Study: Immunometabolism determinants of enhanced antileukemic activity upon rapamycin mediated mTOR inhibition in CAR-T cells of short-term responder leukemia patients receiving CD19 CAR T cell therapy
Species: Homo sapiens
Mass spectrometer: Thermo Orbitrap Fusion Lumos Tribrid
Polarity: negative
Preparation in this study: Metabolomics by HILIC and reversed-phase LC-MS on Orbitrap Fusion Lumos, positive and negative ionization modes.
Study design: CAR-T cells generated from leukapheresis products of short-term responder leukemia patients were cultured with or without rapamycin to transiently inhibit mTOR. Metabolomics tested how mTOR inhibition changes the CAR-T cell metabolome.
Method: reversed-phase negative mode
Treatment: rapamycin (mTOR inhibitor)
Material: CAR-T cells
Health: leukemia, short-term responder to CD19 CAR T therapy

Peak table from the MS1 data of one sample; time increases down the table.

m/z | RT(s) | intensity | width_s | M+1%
272.0526 | 94 | 9.4e4 | 7 | -
344.9749 | 94 | 9.4e4 | 3 | -
312.9842 | 94 | 9.3e4 | 5 | -
123.9020 | 94 | 8.1e4 | 5 | -
128.8782 | 94 | 7.9e4 | 16 | -
420.0988 | 94 | 7.9e4 | 3 | -
330.9462 | 94 | 7.8e4 | 5 | -
156.8955 | 94 | 7.3e4 | 28 | -
384.1448 | 94 | 7.2e4 | 3 | -
224.0471 | 94 | 7.1e4 | 4 | -
269.0443 | 95 | 3.9e5 | 5 | -
628.0569 | 95 | 3.7e5 | 7 | 20
137.8991 | 96 | 1.1e5 | 16 | -
134.8653 | 96 | 9.2e4 | 15 | -
144.9235 | 96 | 3.9e5 | 17 | -
166.0180 | 96 | 1.6e5 | 5 | -
173.9263 | 96 | 1.1e5 | 9 | -
501.0706 | 96 | 8.8e4 | 5 | -
380.9873 | 97 | 4.6e5 | 5 | 9
135.9021 | 97 | 3.4e5 | 17 | -
391.0163 | 97 | 2.9e5 | 6 | -
442.9878 | 97 | 2.3e5 | 5 | -
163.8975 | 97 | 1.7e5 | 10 | -
119.9075 | 97 | 1.5e5 | 9 | -
402.9695 | 97 | 1.1e5 | 5 | -
411.9175 | 97 | 1.0e5 | 5 | 43
129.9364 | 97 | 9.2e4 | 9 | -
412.9982 | 97 | 7.7e4 | 5 | -
421.0059 | 97 | 2.8e5 | 5 | -
345.0110 | 97 | 2.1e5 | 6 | -
524.0965 | 97 | 1.5e5 | 3 | -
585.9737 | 97 | 8.8e4 | 4 | -
184.9161 | 97 | 8.4e4 | 13 | -
670.0922 | 98 | 5.5e5 | 4 | 25
422.9541 | 98 | 2.8e5 | 6 | 19
692.0740 | 98 | 2.8e5 | 4 | 20
421.9464 | 98 | 1.9e5 | 5 | -
463.9703 | 98 | 1.6e5 | 4 | -
221.8425 | 98 | 1.4e5 | 17 | -
532.9212 | 98 | 1.2e5 | 5 | 39
243.0622 | 98 | 1.2e5 | 4 | -
368.0377 | 98 | 1.1e5 | 4 | -
565.9396 | 98 | 1.1e5 | 4 | -
503.9392 | 98 | 1.0e5 | 3 | -
525.9710 | 98 | 7.4e4 | 4 | -
715.1010 | 98 | 6.6e5 | 4 | 24
434.9443 | 98 | 3.8e5 | 4 | -
470.9208 | 98 | 2.5e5 | 4 | 28
523.9732 | 98 | 2.3e5 | 4 | -
472.0021 | 98 | 2.0e5 | 4 | 22
435.9510 | 98 | 1.8e5 | 4 | -
506.8974 | 98 | 1.6e5 | 4 | -
508.8944 | 98 | 1.5e5 | 4 | 36
436.9413 | 98 | 1.2e5 | 4 | -
453.9888 | 98 | 1.1e5 | 3 | -
458.0334 | 98 | 1.1e5 | 4 | -
773.0589 | 98 | 1.1e5 | 3 | -
813.0774 | 98 | 1.1e5 | 3 | -
134.0472 | 98 | 1.0e5 | 7 | -
746.0303 | 98 | 1.0e5 | 3 | 35
563.9915 | 98 | 1.0e5 | 4 | -
554.9029 | 98 | 9.8e4 | 4 | -
480.9495 | 98 | 9.7e4 | 3 | -
436.0257 | 98 | 8.9e4 | 4 | -
490.9781 | 98 | 8.7e4 | 3 | -
542.9496 | 98 | 7.9e4 | 3 | -
584.1547 | 98 | 7.4e4 | 4 | -
158.9787 | 98 | 7.4e4 | 13 | -
534.0020 | 98 | 7.4e4 | 4 | -
241.8921 | 99 | 4.7e5 | 5 | -
190.9285 | 99 | 3.6e5 | 6 | -
485.9737 | 99 | 3.1e5 | 4 | 21
512.9600 | 99 | 2.4e5 | 3 | 30
482.0307 | 99 | 2.3e5 | 4 | 14
461.9742 | 99 | 2.2e5 | 9 | -
352.8534 | 99 | 2.1e5 | 4 | -
219.8456 | 99 | 2.1e5 | 16 | -
180.8998 | 99 | 2.0e5 | 14 | -
502.9316 | 99 | 1.7e5 | 3 | -
436.0514 | 99 | 1.5e5 | 5 | -
342.8252 | 99 | 1.1e5 | 4 | -
309.8797 | 99 | 1.1e5 | 3 | -
136.9099 | 99 | 1.1e5 | 15 | -
437.9510 | 99 | 1.1e5 | 4 | -
180.9734 | 99 | 9.7e4 | 12 | -
223.9018 | 99 | 9.4e4 | 5 | -
169.8341 | 99 | 9.0e4 | 10 | -
229.8743 | 99 | 8.8e4 | 5 | -
136.8946 | 99 | 8.4e4 | 4 | -
492.9027 | 99 | 8.1e4 | 4 | -
267.8480 | 99 | 7.8e4 | 13 | -
146.9234 | 99 | 7.8e4 | 6 | -
835.0596 | 99 | 7.3e4 | 3 | -
275.8797 | 99 | 7.1e4 | 5 | -
207.9311 | 100 | 7.6e5 | 6 | -
198.9364 | 100 | 5.5e5 | 7 | -
146.9387 | 100 | 2.2e5 | 6 | -
174.9562 | 100 | 2.0e5 | 11 | -
261.8509 | 100 | 1.9e5 | 4 | -
233.9309 | 100 | 1.7e5 | 6 | -
265.8510 | 100 | 1.3e5 | 6 | -
192.9289 | 100 | 1.0e5 | 6 | -
239.9031 | 100 | 8.3e4 | 5 | -
167.8368 | 100 | 8.0e4 | 9 | -
420.8414 | 100 | 7.3e4 | 3 | -
170.9415 | 100 | 7.2e4 | 5 | -
633.2383 | 101 | 2.2e5 | 3 | -
675.1219 | 101 | 2.1e5 | 3 | -
655.2203 | 101 | 1.5e5 | 3 | -
510.9810 | 101 | 1.1e5 | 2 | -
480.0043 | 101 | 8.3e4 | 3 | -
526.0570 | 101 | 7.3e4 | 2 | -
458.0699 | 101 | 5.5e5 | 3 | 17
344.1336 | 101 | 5.1e5 | 4 | 13
488.9991 | 101 | 4.1e5 | 3 | 25
653.1404 | 101 | 3.9e5 | 2 | -
267.0656 | 101 | 2.4e5 | 5 | -
354.1623 | 101 | 2.3e5 | 5 | -
427.9840 | 101 | 1.7e5 | 4 | -
413.0372 | 101 | 1.6e5 | 4 | -
386.0172 | 101 | 1.6e5 | 4 | -
760.0787 | 101 | 1.4e5 | 4 | -
730.0896 | 101 | 1.1e5 | 4 | -
720.0607 | 101 | 1.1e5 | 4 | -
166.1326 | 101 | 8.4e4 | 5 | -
430.9418 | 101 | 7.9e4 | 3 | -
465.9713 | 101 | 7.8e4 | 4 | -
285.1685 | 101 | 7.4e4 | 4 | -
439.0965 | 101 | 7.4e4 | 4 | -
709.1141 | 101 | 7.3e4 | 4 | -
174.0408 | 102 | 7.6e5 | 4 | -
196.1431 | 102 | 7.6e5 | 4 | 10
358.9882 | 102 | 6.4e5 | 4 | 21
384.1517 | 102 | 5.8e5 | 4 | 11
398.1886 | 102 | 5.4e5 | 4 | 16
322.1517 | 102 | 5.0e5 | 4 | 14
429.1182 | 102 | 4.6e5 | 4 | 18
188.9495 | 102 | 3.8e5 | 6 | -
386.0999 | 102 | 3.3e5 | 4 | 17
272.0888 | 102 | 3.3e5 | 4 | -
406.0021 | 102 | 3.0e5 | 4 | 25
406.1339 | 102 | 2.8e5 | 4 | -
375.0630 | 102 | 2.5e5 | 4 | 28
411.0400 | 102 | 2.5e5 | 4 | -
426.0360 | 102 | 2.2e5 | 4 | -
325.9910 | 102 | 2.2e5 | 4 | -
145.0143 | 102 | 2.1e5 | 4 | -
338.0667 | 102 | 1.8e5 | 4 | -
404.0538 | 102 | 1.6e5 | 4 | -
329.9447 | 102 | 1.5e5 | 4 | -
168.0667 | 102 | 1.4e5 | 4 | -
269.0255 | 102 | 1.4e5 | 4 | -
646.1706 | 102 | 1.3e5 | 3 | -
420.1235 | 102 | 1.3e5 | 4 | -
144.9917 | 102 | 1.2e5 | 26 | -
471.0016 | 102 | 1.2e5 | 4 | -
615.2406 | 102 | 1.1e5 | 2 | -
595.3394 | 102 | 1.1e5 | 2 | -
448.0179 | 102 | 1.1e5 | 4 | -
698.0793 | 102 | 1.0e5 | 4 | -
339.0864 | 102 | 1.0e5 | 4 | -
278.1245 | 102 | 1.0e5 | 4 | -
171.8966 | 102 | 1.0e5 | 5 | -
388.8409 | 102 | 9.9e4 | 4 | -
266.9463 | 102 | 9.4e4 | 4 | -
635.1431 | 102 | 9.0e4 | 3 | -
238.1536 | 102 | 8.2e4 | 4 | -
208.1430 | 102 | 8.0e4 | 4 | -
487.0767 | 102 | 7.9e4 | 2 | -
506.9777 | 102 | 7.8e4 | 4 | -
637.2225 | 102 | 7.7e4 | 3 | -
394.9650 | 102 | 7.6e4 | 4 | -
161.0456 | 102 | 7.5e4 | 13 | -
396.0460 | 102 | 7.4e4 | 4 | -
288.0661 | 102 | 7.3e4 | 4 | -
187.0014 | 103 | 4.9e5 | 5 | -
268.9782 | 103 | 4.3e5 | 5 | -
343.9815 | 103 | 4.3e5 | 4 | 13
313.0047 | 103 | 4.1e5 | 4 | -
229.9724 | 103 | 4.1e5 | 4 | -
187.9779 | 103 | 3.8e5 | 4 | -
173.9626 | 103 | 3.6e5 | 4 | -
135.0313 | 103 | 3.3e5 | 4 | -
232.9755 | 103 | 3.3e5 | 4 | -
234.9758 | 103 | 3.0e5 | 4 | -
267.9444 | 103 | 2.8e5 | 4 | -
123.9465 | 103 | 2.8e5 | 9 | -
334.9867 | 103 | 2.6e5 | 4 | -
384.0328 | 103 | 2.3e5 | 5 | -
155.9521 | 103 | 2.2e5 | 4 | -
241.9737 | 103 | 1.6e5 | 4 | -
386.8437 | 103 | 1.5e5 | 4 | -
144.9595 | 103 | 1.4e5 | 6 | -
211.8939 | 103 | 1.4e5 | 5 | -
203.0141 | 103 | 1.3e5 | 4 | -
217.0121 | 103 | 1.2e5 | 4 | -
307.0350 | 103 | 1.1e5 | 4 | -
486.9246 | 103 | 1.1e5 | 3 | -
234.9147 | 103 | 1.1e5 | 4 | -
236.9713 | 103 | 1.1e5 | 4 | -
